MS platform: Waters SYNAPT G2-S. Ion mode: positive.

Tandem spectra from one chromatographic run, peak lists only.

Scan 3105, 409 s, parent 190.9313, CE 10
# peak_mz|height
75.0970|74
82.0461|70
112.8904|59
112.9649|55
113.0209|56
129.8495|100
155.8237|52

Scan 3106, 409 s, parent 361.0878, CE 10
# peak_mz|height
109.0277|55
212.1124|14
219.0621|67
261.9063|24
263.2172|35
300.0219|26
300.0464|13
303.1414|15
331.0412|19
346.0536|33
361.0891|100

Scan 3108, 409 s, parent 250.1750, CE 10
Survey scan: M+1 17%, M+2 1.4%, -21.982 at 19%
# peak_mz|height
64.9611|30
103.9282|28
115.0275|28
133.1018|44
171.8539|40
171.8661|28
190.9291|52
190.9340|62
210.9097|40
212.9914|32
231.8716|34
243.2922|28
250.1781|100

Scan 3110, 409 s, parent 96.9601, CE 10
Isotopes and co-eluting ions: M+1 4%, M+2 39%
# peak_mz|height
50.1998|27
61.8241|26
86.4446|29
90.1224|100

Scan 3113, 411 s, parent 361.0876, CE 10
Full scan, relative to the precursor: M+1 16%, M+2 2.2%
# peak_mz|height
80.9158|12
187.7850|13
240.8408|17
256.8347|12
272.9853|13
294.0648|13
298.6987|12
329.2944|12
346.0677|100
361.0874|87

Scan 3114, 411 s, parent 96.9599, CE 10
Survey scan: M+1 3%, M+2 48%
# peak_mz|height
63.7732|93
72.8350|100
84.5291|100

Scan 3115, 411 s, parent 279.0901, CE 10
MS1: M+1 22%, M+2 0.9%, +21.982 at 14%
# peak_mz|height
98.0963|28
116.8700|28
134.9065|55
135.9067|28
145.0658|100
171.8621|42
172.8594|49
173.0501|53
182.1434|30
200.8260|28
201.0432|92
202.0459|77
237.8654|43
260.8805|28
279.0863|50

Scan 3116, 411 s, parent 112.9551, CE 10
# peak_mz|height
60.2711|93
77.3457|93
91.5231|100
97.7099|100

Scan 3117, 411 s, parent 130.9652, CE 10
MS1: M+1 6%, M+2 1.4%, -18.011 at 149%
# peak_mz|height
53.4573|85
71.5543|88
76.8286|82
86.5175|88
96.8692|100
106.7028|88
112.8502|88

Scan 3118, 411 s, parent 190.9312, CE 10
# peak_mz|height
60.9511|50
62.9856|50
80.9974|53
109.8887|60
119.0475|100
119.0884|60
182.9883|50
185.2221|50

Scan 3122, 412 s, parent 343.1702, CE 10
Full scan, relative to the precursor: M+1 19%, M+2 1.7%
# peak_mz|height
69.8798|18
123.0418|28
143.1820|16
176.9152|16
212.8337|16
229.0322|16
237.0679|26
302.2273|54
343.1681|100

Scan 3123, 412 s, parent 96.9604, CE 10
# peak_mz|height
55.5945|88
61.5152|88
63.3220|88
74.8115|94
94.0316|94
94.3215|100

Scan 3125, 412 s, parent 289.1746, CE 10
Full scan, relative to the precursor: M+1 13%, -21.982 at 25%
# peak_mz|height
108.8609|38
136.9281|62
138.1297|38
143.9153|69
151.0728|95
153.8084|38
173.8060|38
230.1590|49
233.1483|51
289.1766|100

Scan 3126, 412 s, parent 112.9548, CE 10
# peak_mz|height
51.4525|100
78.9688|100
84.0023|100

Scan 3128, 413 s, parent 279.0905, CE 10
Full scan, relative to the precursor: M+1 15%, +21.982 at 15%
# peak_mz|height
68.9042|14
73.9369|8
171.8671|29
194.1155|18
200.1572|26
201.0448|58
206.9938|10
279.0891|100

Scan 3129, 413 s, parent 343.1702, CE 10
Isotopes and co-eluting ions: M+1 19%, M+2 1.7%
# peak_mz|height
88.0449|28
141.0353|13
158.8639|21
256.0753|16
283.8579|20
297.1657|16
303.0466|27
340.7342|15
343.1674|100

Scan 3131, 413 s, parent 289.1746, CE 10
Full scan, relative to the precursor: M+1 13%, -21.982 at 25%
# peak_mz|height
99.9184|36
119.0897|28
166.9656|28
167.0363|79
183.9396|26
187.0021|100
197.1306|62
207.1397|91
233.9282|28

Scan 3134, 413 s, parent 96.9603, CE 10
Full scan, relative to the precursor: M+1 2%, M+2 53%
# peak_mz|height
56.9759|64
65.3898|68
71.5992|68
78.6048|100
93.4173|73

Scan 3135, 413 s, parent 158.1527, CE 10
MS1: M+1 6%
# peak_mz|height
50.8930|84
54.8700|35
64.6446|100
76.2550|35
101.2081|33
102.0928|43
117.5859|33
158.1514|98

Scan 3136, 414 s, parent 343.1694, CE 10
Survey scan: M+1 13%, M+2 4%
# peak_mz|height
146.9533|19
205.0263|15
206.9473|20
209.0894|15
215.9024|37
231.8986|14
273.1788|24
273.2020|24
297.1632|21
299.1784|39
301.1114|16
343.1729|100

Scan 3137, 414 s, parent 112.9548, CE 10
# peak_mz|height
53.9874|100
70.6731|93
77.5233|100
82.2989|100
94.4608|100

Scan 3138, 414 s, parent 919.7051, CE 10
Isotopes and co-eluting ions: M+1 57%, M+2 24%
# peak_mz|height
59.0224|11
95.9216|10
231.8484|9
324.2967|8
448.8537|8
454.7625|8
459.7534|9
512.9167|8
545.9698|32
572.7185|9
574.0907|9
574.6528|9
618.3877|13
680.4678|8
802.9355|8
880.2894|8
905.0364|20
919.7046|100

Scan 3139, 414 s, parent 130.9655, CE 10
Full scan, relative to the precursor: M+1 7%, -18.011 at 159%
# peak_mz|height
56.1123|93
66.3099|100
68.4883|93
70.6314|100
79.8323|93
87.3308|100
94.6924|100
119.5608|100

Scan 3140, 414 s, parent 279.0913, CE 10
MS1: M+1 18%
# peak_mz|height
65.0527|7
122.9967|12
148.8329|7
172.8158|7
173.0501|15
175.7906|10
199.8604|10
199.9957|10
201.0447|46
239.1643|9
240.8813|13
252.1781|7
279.0898|100

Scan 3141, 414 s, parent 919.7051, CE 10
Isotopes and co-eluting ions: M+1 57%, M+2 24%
# peak_mz|height
91.8646|19
92.0536|18
595.3519|54
761.9747|18
793.5626|29
919.7045|100

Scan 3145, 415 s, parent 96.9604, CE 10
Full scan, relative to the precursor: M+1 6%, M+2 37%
# peak_mz|height
50.0144|100
70.3852|94
82.1352|88

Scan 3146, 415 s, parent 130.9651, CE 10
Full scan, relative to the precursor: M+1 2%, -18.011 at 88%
# peak_mz|height
111.7324|100
111.9044|79
117.3549|74

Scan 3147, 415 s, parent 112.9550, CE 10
# peak_mz|height
67.9878|100

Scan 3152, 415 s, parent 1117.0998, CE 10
# peak_mz|height
210.0217|44
286.1610|59
304.7668|23
331.8467|31
362.4456|35
378.7749|21
453.7618|38
456.2287|23
569.8019|23
632.1760|43
635.6246|62
639.5050|30
642.8299|30
645.8555|32
690.8485|42
717.8992|82
741.6083|28
798.3289|29
798.4337|29
798.9338|43
798.9573|100
799.4352|35
837.4578|21
840.9335|26
859.0156|22
865.2349|23
875.2314|29
895.6998|35
895.7247|28
899.4952|22
934.8297|21
981.6854|36
1025.0630|32
1045.5405|24
1053.7858|46
1083.2992|33

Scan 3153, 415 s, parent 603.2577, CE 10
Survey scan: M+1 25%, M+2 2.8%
# peak_mz|height
69.8880|3
85.0659|5
136.0732|3
175.8094|3
203.2486|3
208.9318|3
237.0659|7
237.7660|3
287.1009|5
287.1083|23
288.1165|3
336.0586|4
390.2013|3
400.8476|3
449.6505|3
459.8551|5
464.8731|8
467.7753|7
484.2058|3
575.4026|3
603.2563|100

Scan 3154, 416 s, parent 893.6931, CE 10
# peak_mz|height
64.0370|25
77.1116|23
111.1075|46
198.8560|22
199.1436|29
324.1904|28
368.2636|100
375.8043|23
377.1682|37
412.8377|23
485.5189|22
507.7666|95
523.8037|32
629.2498|22
656.0685|22
669.6367|22
691.8669|29
704.3301|23
754.5217|22
806.0333|94
808.0807|34
829.0251|37
854.5757|37
875.5073|25
877.4518|28
893.6944|100

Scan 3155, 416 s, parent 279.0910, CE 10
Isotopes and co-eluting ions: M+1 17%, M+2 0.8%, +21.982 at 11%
# peak_mz|height
66.8910|25
103.1133|29
120.0982|25
126.0032|25
128.8765|25
171.0339|34
173.0481|60
177.9222|25
185.1122|26
195.8764|23
201.0455|74
201.0531|43
208.0844|43
214.7894|38
242.1041|23
243.0873|31
243.1061|25
279.0951|100

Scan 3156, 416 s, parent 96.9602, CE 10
# peak_mz|height
67.4900|94
71.8954|88
90.9623|100
93.5821|100

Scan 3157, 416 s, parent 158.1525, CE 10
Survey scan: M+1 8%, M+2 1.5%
# peak_mz|height
63.8870|58
96.9618|73
114.0499|100
143.0909|58
147.0625|69
158.1554|77

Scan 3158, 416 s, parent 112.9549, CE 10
# peak_mz|height
52.6308|100
56.6991|94
60.7020|82
62.8965|88
69.2762|88
69.2829|88
78.3642|88

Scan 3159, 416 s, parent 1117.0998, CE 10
# peak_mz|height
72.0816|21
132.8674|21
133.1138|23
224.1068|21
228.2528|36
363.7758|21
365.2129|23
466.9105|100
468.3211|21
501.1020|21
512.8889|21
541.2778|54
547.2564|44
555.9133|23
562.0588|21
587.2854|44
606.9352|21
636.7537|37
660.6835|23
688.5594|39
694.3576|67
748.8890|41
749.4006|99
750.6685|27
758.8760|21
785.4238|93
804.0838|21
828.3235|24
848.9566|34
849.9443|40
850.4474|36
872.9476|26
955.5459|34
1030.3899|33
1099.0000|27
1117.1104|44

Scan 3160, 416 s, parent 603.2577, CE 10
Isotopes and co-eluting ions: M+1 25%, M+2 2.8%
# peak_mz|height
101.1005|2
216.1318|2
235.8819|51
235.9039|2
251.9674|3
251.9937|2
271.1142|2
287.1067|14
287.1491|3
288.1099|5
357.1470|11
384.1004|2
426.7693|2
436.1184|3
438.0464|4
485.1531|4
486.7932|4
494.9754|2
513.2386|7
524.8444|2
538.7984|7
549.6996|4
555.4482|5
588.0369|3
593.6733|2
603.2579|100

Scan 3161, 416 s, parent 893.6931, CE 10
# peak_mz|height
64.9294|32
64.9435|32
112.0206|32
188.9974|32
235.2939|32
286.8435|34
321.2754|30
328.9098|32
338.1451|32
442.7115|32
448.6739|32
518.1768|30
523.2407|55
535.9670|32
553.3488|53
566.6183|55
586.8345|30
606.2257|34
644.1052|100
658.7908|32
683.7748|32
728.5840|32
756.9868|32
874.3934|32
893.6862|64

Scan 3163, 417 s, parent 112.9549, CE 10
# peak_mz|height
50.1977|100
90.0278|88
108.1132|94

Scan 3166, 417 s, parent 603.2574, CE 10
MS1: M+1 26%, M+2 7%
# peak_mz|height
59.9035|1
73.0695|1
167.8996|2
218.2543|1
225.7954|1
229.1270|1
234.2179|1
237.0708|1
237.9733|1
287.1058|14
287.1122|4
288.1083|1
290.9415|3
338.2696|1
356.9200|2
357.1462|3
357.1587|1
418.5045|3
429.7905|1
456.0068|2
457.4980|1
459.6833|1
501.9495|1
516.2452|1
517.2516|3
557.5557|1
559.1680|1
559.2231|1
583.4566|1
591.2291|1
596.3275|1
603.2594|100
